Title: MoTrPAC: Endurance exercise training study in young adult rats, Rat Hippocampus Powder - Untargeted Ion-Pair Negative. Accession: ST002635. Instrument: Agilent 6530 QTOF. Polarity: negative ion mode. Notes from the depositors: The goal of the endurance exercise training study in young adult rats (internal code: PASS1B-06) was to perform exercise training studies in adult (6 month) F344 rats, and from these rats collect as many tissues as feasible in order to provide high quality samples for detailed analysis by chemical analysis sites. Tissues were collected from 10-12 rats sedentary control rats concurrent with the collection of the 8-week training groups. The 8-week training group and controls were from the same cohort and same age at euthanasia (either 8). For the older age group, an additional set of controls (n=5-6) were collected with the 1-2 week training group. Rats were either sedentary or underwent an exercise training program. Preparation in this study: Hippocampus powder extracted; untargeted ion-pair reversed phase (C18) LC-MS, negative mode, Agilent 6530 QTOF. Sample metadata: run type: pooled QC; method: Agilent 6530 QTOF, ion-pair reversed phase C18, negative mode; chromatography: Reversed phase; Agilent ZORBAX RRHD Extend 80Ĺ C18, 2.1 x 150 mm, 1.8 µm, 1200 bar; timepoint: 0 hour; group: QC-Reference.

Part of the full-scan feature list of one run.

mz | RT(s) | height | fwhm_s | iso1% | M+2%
666.968 | 458 | 6.8e2 | 7 | - | -
498.983 | 459 | 2.6e3 | 17 | - | -
1051.946 | 459 | 2.3e3 | 31 | 44 | -
540.975 | 459 | 1.4e3 | 15 | - | -
632.958 | 459 | 8.7e2 | 17 | - | -
425.974 | 459 | 8.0e2 | 15 | - | -
628.992 | 460 | 2.5e3 | 15 | 28 | -
622.975 | 460 | 1.9e3 | 12 | - | -
546.989 | 460 | 1.7e3 | 19 | 41 | -
387.026 | 460 | 1.3e3 | 19 | - | -
746.968 | 460 | 1.3e3 | 8 | - | -
578.164 | 460 | 1.2e3 | 14 | - | -
374.994 | 460 | 1.0e3 | 12 | - | -
508.983 | 460 | 9.8e2 | 9 | - | -
346.296 | 460 | 9.5e2 | 37 | - | -
738.975 | 460 | 9.5e2 | 10 | - | -
751.007 | 460 | 9.5e2 | 17 | - | -
576.945 | 460 | 9.3e2 | 13 | - | -
549.963 | 460 | 8.7e2 | 14 | - | -
656.960 | 460 | 8.3e2 | 10 | - | -
658.936 | 460 | 8.3e2 | 15 | - | -
572.145 | 460 | 6.8e2 | 9 | - | -
681.959 | 460 | 6.8e2 | 10 | - | -
662.989 | 461 | 2.1e3 | 18 | 35 | -
522.971 | 461 | 2.0e3 | 16 | - | -
469.029 | 461 | 2.0e3 | 31 | - | -
296.185 | 461 | 1.3e3 | 17 | - | -
648.978 | 461 | 1.1e3 | 13 | - | -
588.006 | 461 | 1.1e3 | 19 | - | -
716.931 | 461 | 9.4e2 | 13 | - | -
456.995 | 461 | 8.7e2 | 25 | - | -
496.161 | 461 | 8.2e2 | 15 | - | -
457.149 | 461 | 8.1e2 | 18 | - | -
467.023 | 461 | 7.6e2 | 10 | - | -
864.934 | 461 | 7.1e2 | 10 | - | -
654.993 | 461 | 7.1e2 | 11 | - | -
511.017 | 462 | 2.6e3 | 17 | - | -
454.173 | 462 | 2.5e3 | 12 | - | -
536.177 | 462 | 1.9e3 | 11 | - | -
660.167 | 462 | 1.5e3 | 10 | - | -
740.921 | 462 | 1.0e3 | 10 | - | -
551.028 | 462 | 1.0e3 | 14 | - | -
675.022 | 462 | 8.8e2 | 18 | - | -
724.936 | 462 | 8.5e2 | 9 | - | -
588.976 | 462 | 8.4e2 | 7 | - | -
429.015 | 462 | 8.4e2 | 14 | - | -
834.990 | 462 | 8.0e2 | 5 | - | -
514.118 | 462 | 7.9e2 | 27 | - | -
618.181 | 462 | 7.1e2 | 4 | - | -
214.181 | 463 | 1.9e3 | 16 | - | -
593.018 | 463 | 1.8e3 | 16 | - | -
542.193 | 463 | 1.3e3 | 15 | - | -
234.976 | 463 | 1.3e3 | 6 | - | -
378.188 | 463 | 1.2e3 | 16 | - | -
549.020 | 463 | 1.1e3 | 9 | - | -
299.007 | 463 | 1.0e3 | 11 | - | -
752.982 | 463 | 8.7e2 | 9 | - | -
828.966 | 463 | 8.6e2 | 37 | - | -
638.968 | 463 | 8.6e2 | 9 | - | -
700.926 | 463 | 8.1e2 | 7 | - | -
886.948 | 463 | 7.7e2 | 14 | - | -
669.005 | 464 | 2.0e3 | 17 | - | -
680.960 | 464 | 1.9e3 | 36 | - | -
710.995 | 464 | 1.6e3 | 17 | - | -
372.170 | 464 | 1.5e3 | 19 | - | -
518.953 | 464 | 1.2e3 | 19 | - | -
606.975 | 464 | 1.2e3 | 13 | - | -
572.988 | 464 | 1.0e3 | 29 | - | -
390.143 | 464 | 1.0e3 | 20 | - | -
539.150 | 464 | 9.6e2 | 18 | - | -
646.963 | 464 | 8.9e2 | 15 | - | -
525.947 | 464 | 8.0e2 | 10 | - | -
631.027 | 464 | 6.9e2 | 10 | - | -
804.945 | 465 | 1.0e3 | 13 | - | -
702.920 | 465 | 8.0e2 | 11 | - | -
381.009 | 466 | 1.3e3 | 23 | - | -
644.987 | 466 | 1.1e3 | 14 | - | -
564.984 | 466 | 1.0e3 | 23 | - | -
507.974 | 467 | 1.3e3 | 24 | - | -
465.987 | 467 | 9.8e2 | 27 | - | -
475.121 | 467 | 9.2e2 | 7 | - | -
565.967 | 467 | 7.2e2 | 21 | - | -
631.967 | 467 | 7.1e2 | 4 | - | -
627.013 | 468 | 1.0e3 | 15 | - | -
556.974 | 468 | 1.0e3 | 6 | - | -
558.958 | 468 | 6.9e2 | 7 | - | -
589.976 | 469 | 1.5e3 | 9 | - | -
472.004 | 469 | 7.7e2 | 13 | - | -
513.992 | 471 | 7.7e2 | 26 | - | -
982.020 | 472 | 9.3e2 | 9 | - | -
509.014 | 472 | 8.2e2 | 8 | - | -
408.005 | 473 | 1.1e3 | 13 | - | -
524.979 | 474 | 1.0e3 | 7 | - | -
323.026 | 474 | 9.7e2 | 11 | - | -
345.012 | 474 | 8.8e2 | 8 | - | -
425.972 | 474 | 7.8e2 | 31 | - | -
345.008 | 475 | 8.4e2 | 8 | - | -
606.982 | 475 | 7.5e2 | 7 | - | -
161.914 | 476 | 6.8e2 | 30 | - | -
510.947 | 477 | 7.5e2 | 13 | - | -
982.014 | 479 | 7.8e2 | 11 | - | -
474.973 | 480 | 7.0e2 | 14 | - | -
695.087 | 481 | 1.8e3 | 7 | - | -
671.075 | 481 | 1.7e3 | 6 | - | -
347.039 | 482 | 1.6e3 | 9 | - | -
732.080 | 483 | 7.0e2 | 7 | - | -
710.097 | 484 | 1.9e3 | 7 | - | -
817.052 | 484 | 6.8e2 | 6 | - | -
556.973 | 488 | 6.8e2 | 9 | - | -
545.013 | 496 | 1.1e3 | 16 | - | -
516.960 | 496 | 6.9e2 | 5 | - | -
143.991 | 498 | 7.1e2 | 15 | - | -
225.926 | 500 | 9.6e2 | 11 | - | -
401.899 | 501 | 7.9e2 | 10 | - | -
243.899 | 502 | 7.0e2 | 23 | - | -
217.002 | 502 | 7.0e2 | 15 | - | -
472.004 | 505 | 7.3e2 | 37 | - | -
234.975 | 506 | 7.3e2 | 9 | - | -
130.944 | 509 | 2.4e3 | 16 | - | -
161.914 | 509 | 1.2e3 | 3 | - | -
444.025 | 511 | 1.4e3 | 9 | - | -
608.030 | 511 | 1.3e3 | 10 | - | -
707.137 | 511 | 9.6e2 | 7 | - | -
815.091 | 511 | 7.7e2 | 6 | - | -
918.989 | 511 | 6.9e2 | 6 | - | -
1011.310 | 512 | 2.6e3 | 11 | 51 | -
513.037 | 512 | 2.4e3 | 8 | - | -
565.167 | 512 | 2.1e3 | 5 | - | -
813.072 | 512 | 1.7e3 | 8 | - | -
794.061 | 512 | 1.3e3 | 9 | 39 | -
1096.290 | 512 | 1.2e3 | 11 | 53 | -
1185.086 | 512 | 1.1e3 | 6 | 44 | -
907.035 | 512 | 9.9e2 | 8 | - | -
461.998 | 512 | 9.5e2 | 9 | - | -
537.994 | 512 | 9.5e2 | 9 | - | -
587.148 | 512 | 9.2e2 | 5 | - | -
837.009 | 512 | 8.9e2 | 7 | - | -
1118.081 | 512 | 8.5e2 | 7 | 76 | 66
230.868 | 512 | 7.1e2 | 5 | - | -
1055.010 | 512 | 7.1e2 | 9 | - | -
516.011 | 513 | 2.5e3 | 9 | - | -
1078.135 | 513 | 2.3e3 | 6 | 50 | -
1055.201 | 513 | 2.2e3 | 6 | 37 | -
1077.182 | 513 | 2.2e3 | 6 | - | -
535.018 | 513 | 2.1e3 | 10 | 26 | -
730.120 | 513 | 1.9e3 | 7 | - | -
526.027 | 513 | 1.8e3 | 8 | - | -
1163.104 | 513 | 1.8e3 | 6 | 32 | -
816.041 | 513 | 1.7e3 | 8 | 45 | -
1100.116 | 513 | 1.6e3 | 6 | - | -
970.034 | 513 | 1.6e3 | 9 | 42 | -
1099.166 | 513 | 1.5e3 | 6 | - | -
504.045 | 513 | 1.4e3 | 7 | - | -
1106.126 | 513 | 1.4e3 | 7 | 36 | -
529.002 | 513 | 1.3e3 | 9 | - | -
879.040 | 513 | 1.2e3 | 7 | 54 | -
791.086 | 513 | 1.1e3 | 8 | - | -
586.047 | 513 | 9.7e2 | 7 | - | -
964.016 | 513 | 9.5e2 | 8 | - | -
611.008 | 513 | 9.3e2 | 8 | - | -
446.990 | 513 | 8.6e2 | 6 | - | -
986.001 | 513 | 7.5e2 | 8 | - | -
530.959 | 513 | 7.3e2 | 6 | - | -
815.025 | 514 | 1.9e3 | 6 | - | -
819.084 | 514 | 1.5e3 | 8 | - | -
822.059 | 514 | 1.4e3 | 6 | - | -
409.050 | 514 | 1.3e3 | 7 | - | -
600.989 | 514 | 1.2e3 | 15 | 35 | -
690.032 | 514 | 1.2e3 | 8 | - | -
368.037 | 514 | 1.1e3 | 10 | - | -
797.103 | 514 | 1.1e3 | 7 | - | -
835.053 | 514 | 1.1e3 | 7 | 31 | -
453.015 | 514 | 1.0e3 | 9 | - | -
992.013 | 514 | 7.4e2 | 9 | - | -
920.023 | 514 | 7.2e2 | 8 | - | -
921.985 | 514 | 6.9e2 | 7 | - | -
685.965 | 515 | 1.2e3 | 16 | - | -
772.033 | 515 | 9.1e2 | 9 | - | -
699.024 | 515 | 7.7e2 | 11 | - | -
116.929 | 516 | 1.4e3 | 22 | - | -
617.021 | 517 | 1.1e3 | 10 | - | -
614.049 | 517 | 1.1e3 | 9 | - | -
517.014 | 517 | 7.5e2 | 8 | - | -
922.996 | 517 | 6.9e2 | 10 | - | -
897.199 | 518 | 6.9e2 | 12 | - | -
770.944 | 519 | 7.4e2 | 16 | - | -
115.921 | 520 | 1.2e3 | 14 | - | -
589.978 | 523 | 8.2e2 | 15 | - | -
472.005 | 524 | 7.0e2 | 17 | - | -
243.899 | 525 | 8.0e2 | 20 | - | -
982.025 | 526 | 8.0e2 | 9 | - | -
469.028 | 526 | 7.5e2 | 29 | - | -
669.001 | 526 | 6.9e2 | 11 | - | -
59.015 | 529 | 1.3e3 | 7 | - | -
422.998 | 529 | 8.1e2 | 22 | - | -
480.983 | 531 | 8.4e2 | 23 | - | -
425.971 | 531 | 7.0e2 | 18 | - | -
982.014 | 534 | 9.5e2 | 35 | - | -
401.897 | 534 | 7.9e2 | 11 | - | -
507.975 | 535 | 8.9e2 | 24 | - | -
1002.171 | 541 | 1.5e3 | 12 | 39 | -
742.085 | 541 | 8.3e2 | 12 | - | -
775.073 | 541 | 7.9e2 | 11 | - | -
734.068 | 542 | 2.3e3 | 12 | 31 | -
678.092 | 542 | 1.1e3 | 13 | - | -
984.164 | 542 | 1.0e3 | 6 | - | -
844.359 | 543 | 2.4e3 | 9 | 51 | -
733.049 | 543 | 2.4e3 | 9 | - | -
940.202 | 543 | 1.3e3 | 6 | 50 | -
669.063 | 543 | 1.2e3 | 9 | - | -
939.210 | 543 | 1.1e3 | 6 | 57 | -
755.039 | 543 | 9.5e2 | 7 | - | -
658.112 | 543 | 9.1e2 | 10 | - | -
961.690 | 543 | 8.8e2 | 5 | 151 | -
969.164 | 543 | 8.7e2 | 7 | - | -
926.005 | 543 | 7.6e2 | 13 | - | -
667.065 | 544 | 2.4e3 | 9 | - | -
961.192 | 544 | 1.9e3 | 5 | - | -
978.980 | 544 | 1.6e3 | 6 | - | -
950.194 | 544 | 1.2e3 | 7 | 83 | -
825.063 | 544 | 7.7e2 | 6 | - | -
841.028 | 545 | 1.7e3 | 11 | - | -
981.187 | 545 | 1.3e3 | 11 | 60 | -
661.126 | 545 | 1.1e3 | 6 | - | -
736.026 | 545 | 7.8e2 | 4 | 70 | 57
671.075 | 546 | 2.0e3 | 10 | 50 | -
756.052 | 546 | 1.9e3 | 13 | - | -
802.311 | 546 | 1.4e3 | 9 | - | -
972.176 | 546 | 1.0e3 | 7 | 125 | -
739.027 | 546 | 8.5e2 | 6 | - | -
970.166 | 546 | 6.9e2 | 7 | - | -
847.045 | 547 | 1.5e3 | 13 | 49 | -
1188.258 | 547 | 1.1e3 | 5 | 41 | -
826.109 | 547 | 9.7e2 | 8 | - | -
753.081 | 547 | 9.3e2 | 14 | - | -
1166.271 | 547 | 8.7e2 | 5 | 46 | -
1040.037 | 547 | 8.2e2 | 8 | - | -
730.058 | 547 | 6.8e2 | 9 | - | -
817.161 | 548 | 2.2e3 | 7 | 27 | -
576.103 | 548 | 1.4e3 | 8 | - | -
731.102 | 548 | 9.6e2 | 10 | - | -
741.093 | 548 | 9.1e2 | 9 | - | -
983.158 | 549 | 7.2e2 | 12 | - | -
867.146 | 552 | 7.1e2 | 5 | - | -
844.161 | 553 | 1.2e3 | 7 | 33 | -
651.115 | 554 | 1.4e3 | 8 | 52 | -
822.178 | 554 | 1.1e3 | 7 | - | -
799.088 | 554 | 1.1e3 | 7 | - | -
536.067 | 554 | 8.3e2 | 7 | - | -
59.014 | 554 | 7.4e2 | 7 | - | -
733.114 | 554 | 6.8e2 | 11 | - | -
862.152 | 555 | 1.7e3 | 4 | - | -
736.097 | 555 | 1.3e3 | 6 | - | -
866.144 | 555 | 8.5e2 | 5 | - | -
821.071 | 556 | 8.4e2 | 9 | - | -
698.115 | 559 | 1.2e3 | 6 | - | -
604.070 | 560 | 2.3e3 | 6 | - | -
841.965 | 561 | 1.6e3 | 5 | - | -
669.033 | 562 | 2.0e3 | 11 | 40 | -
756.985 | 562 | 1.7e3 | 8 | 41 | -
1197.051 | 562 | 1.6e3 | 7 | 36 | -
883.239 | 562 | 1.4e3 | 9 | - | -
622.069 | 562 | 1.2e3 | 6 | - | -
663.014 | 562 | 9.3e2 | 7 | - | -
926.942 | 562 | 8.3e2 | 7 | - | -
132.924 | 562 | 7.8e2 | 11 | - | -
997.095 | 563 | 8.6e2 | 5 | - | -
665.991 | 563 | 8.5e2 | 8 | - | -
707.016 | 564 | 2.1e3 | 8 | - | -
839.287 | 564 | 1.7e3 | 8 | 36 | -
726.030 | 564 | 1.4e3 | 9 | - | -
735.017 | 564 | 1.4e3 | 10 | - | -
732.039 | 564 | 1.3e3 | 9 | - | -
942.590 | 564 | 1.1e3 | 4 | - | -
644.034 | 564 | 9.3e2 | 10 | - | -
933.065 | 564 | 9.1e2 | 5 | 96 | -
876.972 | 564 | 9.0e2 | 8 | - | -
1033.988 | 565 | 2.1e3 | 4 | - | -
704.042 | 565 | 2.0e3 | 8 | 31 | -
791.996 | 565 | 1.4e3 | 8 | - | -
922.072 | 565 | 1.1e3 | 5 | - | -
813.979 | 565 | 1.0e3 | 6 | - | -
953.575 | 565 | 9.3e2 | 7 | - | -
644.025 | 565 | 9.3e2 | 11 | - | -
814.042 | 565 | 9.1e2 | 6 | - | -
924.266 | 566 | 1.8e3 | 13 | 49 | -
967.968 | 566 | 1.7e3 | 8 | 35 | -
727.982 | 566 | 8.8e2 | 9 | - | -
729.003 | 567 | 1.3e3 | 12 | - | -
975.117 | 567 | 8.8e2 | 10 | - | -
685.003 | 567 | 7.5e2 | 8 | - | -
819.995 | 567 | 7.2e2 | 11 | - | -
825.085 | 569 | 7.3e2 | 4 | - | -
588.076 | 572 | 1.6e3 | 7 | 26 | -
504.999 | 572 | 7.1e2 | 32 | - | -
463.012 | 576 | 7.9e2 | 16 | - | -
580.046 | 578 | 1.6e3 | 7 | 46 | -
750.000 | 578 | 1.1e3 | 7 | - | -
736.360 | 578 | 7.7e2 | 7 | - | -
643.042 | 579 | 2.5e3 | 8 | - | -
749.189 | 579 | 9.4e2 | 6 | - | -
876.256 | 579 | 7.8e2 | 4 | - | -
587.013 | 579 | 7.7e2 | 8 | - | -
788.067 | 580 | 8.7e2 | 5 | - | -
810.049 | 580 | 7.4e2 | 4 | - | -
665.024 | 581 | 1.0e3 | 9 | - | -
590.091 | 582 | 9.8e2 | 4 | - | -
161.914 | 583 | 9.3e2 | 20 | - | -
369.277 | 586 | 1.2e3 | 13 | - | -
620.020 | 586 | 7.4e2 | 9 | - | -
827.044 | 587 | 9.5e2 | 7 | - | -
59.014 | 588 | 2.5e3 | 11 | - | -
862.018 | 588 | 1.0e3 | 7 | - | -
119.035 | 588 | 8.4e2 | 5 | - | -
840.035 | 589 | 1.3e3 | 6 | - | -
96.960 | 590 | 1.6e3 | 6 | - | -
784.066 | 591 | 1.7e3 | 5 | - | -
771.075 | 591 | 9.3e2 | 6 | - | -
764.050 | 592 | 8.1e2 | 10 | - | -
545.973 | 593 | 1.4e3 | 6 | - | -
124.983 | 593 | 1.0e3 | 5 | - | -
768.099 | 593 | 9.9e2 | 6 | - | -
567.955 | 594 | 8.5e2 | 7 | - | -
1113.126 | 595 | 1.0e3 | 6 | 51 | -
523.989 | 595 | 9.1e2 | 7 | - | -
1091.146 | 595 | 8.1e2 | 5 | - | -
530.007 | 595 | 7.7e2 | 7 | - | -
1135.107 | 595 | 7.0e2 | 7 | - | -
853.053 | 596 | 2.4e3 | 6 | 41 | -
532.982 | 596 | 2.1e3 | 7 | - | -
897.017 | 596 | 1.8e3 | 5 | - | -
918.996 | 596 | 1.1e3 | 8 | - | -
1003.974 | 596 | 6.9e2 | 8 | - | -
448.004 | 597 | 1.3e3 | 8 | - | -
612.009 | 597 | 8.7e2 | 7 | - | -
617.960 | 600 | 9.5e2 | 11 | - | -
787.911 | 601 | 7.0e2 | 14 | - | -
674.082 | 604 | 1.4e3 | 9 | - | -
662.156 | 604 | 1.3e3 | 8 | 44 | -
469.029 | 608 | 1.1e3 | 7 | - | -
511.010 | 608 | 8.0e2 | 16 | - | -
764.553 | 609 | 6.9e2 | 17 | - | -
387.026 | 610 | 6.7e2 | 10 | - | -
143.992 | 613 | 9.9e2 | 7 | - | -
401.900 | 613 | 9.2e2 | 10 | - | -
761.579 | 614 | 7.2e2 | 27 | - | -
826.788 | 617 | 8.6e2 | 22 | - | -
422.995 | 617 | 7.5e2 | 10 | - | -
911.766 | 620 | 1.1e3 | 13 | - | -
1081.720 | 620 | 8.0e2 | 19 | - | -
505.002 | 620 | 7.3e2 | 9 | - | -
443.252 | 623 | 1.2e3 | 6 | - | -
124.984 | 624 | 9.2e2 | 25 | - | -
511.013 | 624 | 7.6e2 | 4 | - | -
676.120 | 632 | 1.7e3 | 10 | 22 | -
1163.384 | 632 | 1.6e3 | 4 | 69 | -
939.979 | 632 | 1.5e3 | 9 | - | -
527.045 | 632 | 8.6e2 | 5 | - | -
503.124 | 632 | 7.4e2 | 7 | - | -
1166.362 | 633 | 2.3e3 | 5 | 52 | -
1053.167 | 633 | 2.2e3 | 6 | 60 | -
880.241 | 633 | 2.0e3 | 7 | - | -
959.268 | 633 | 1.8e3 | 5 | 57 | -
855.000 | 633 | 1.7e3 | 9 | - | -
594.118 | 633 | 1.7e3 | 10 | - | -
673.147 | 633 | 1.6e3 | 8 | 39 | -
965.215 | 633 | 9.3e2 | 6 | - | -
871.246 | 633 | 9.0e2 | 7 | - | -
585.129 | 633 | 8.9e2 | 8 | - | -
820.213 | 633 | 8.4e2 | 7 | - | -
1194.907 | 633 | 8.2e2 | 9 | - | -
755.147 | 633 | 7.3e2 | 8 | - | -
770.021 | 634 | 2.5e3 | 8 | 25 | -
679.097 | 634 | 1.6e3 | 6 | - | -
597.093 | 634 | 1.2e3 | 9 | - | -
1109.931 | 634 | 1.2e3 | 7 | - | -
531.120 | 634 | 1.1e3 | 5 | - | -
962.240 | 634 | 1.1e3 | 6 | - | -
667.130 | 634 | 1.1e3 | 8 | - | -
231.943 | 634 | 1.0e3 | 8 | - | -
1024.963 | 634 | 7.4e2 | 10 | - | -
848.988 | 634 | 6.8e2 | 7 | - | -
512.114 | 635 | 2.5e3 | 8 | 38 | -
877.188 | 635 | 8.4e2 | 5 | - | -
534.098 | 635 | 7.5e2 | 8 | - | -
537.072 | 636 | 7.7e2 | 7 | - | -
682.068 | 636 | 7.2e2 | 10 | - | -
761.097 | 636 | 6.8e2 | 6 | - | -
826.786 | 637 | 1.7e3 | 13 | - | -
571.854 | 637 | 1.7e3 | 16 | - | -
579.027 | 637 | 1.6e3 | 8 | - | -
410.146 | 637 | 8.1e2 | 5 | - | -
656.831 | 638 | 1.7e3 | 11 | - | -
1166.696 | 638 | 1.0e3 | 11 | - | -
622.991 | 638 | 8.9e2 | 6 | - | -
741.810 | 639 | 1.7e3 | 17 | - | -
316.921 | 639 | 1.1e3 | 11 | - | -
601.011 | 639 | 7.2e2 | 5 | - | -
911.763 | 640 | 1.5e3 | 10 | - | -
1081.718 | 640 | 1.1e3 | 15 | - | -
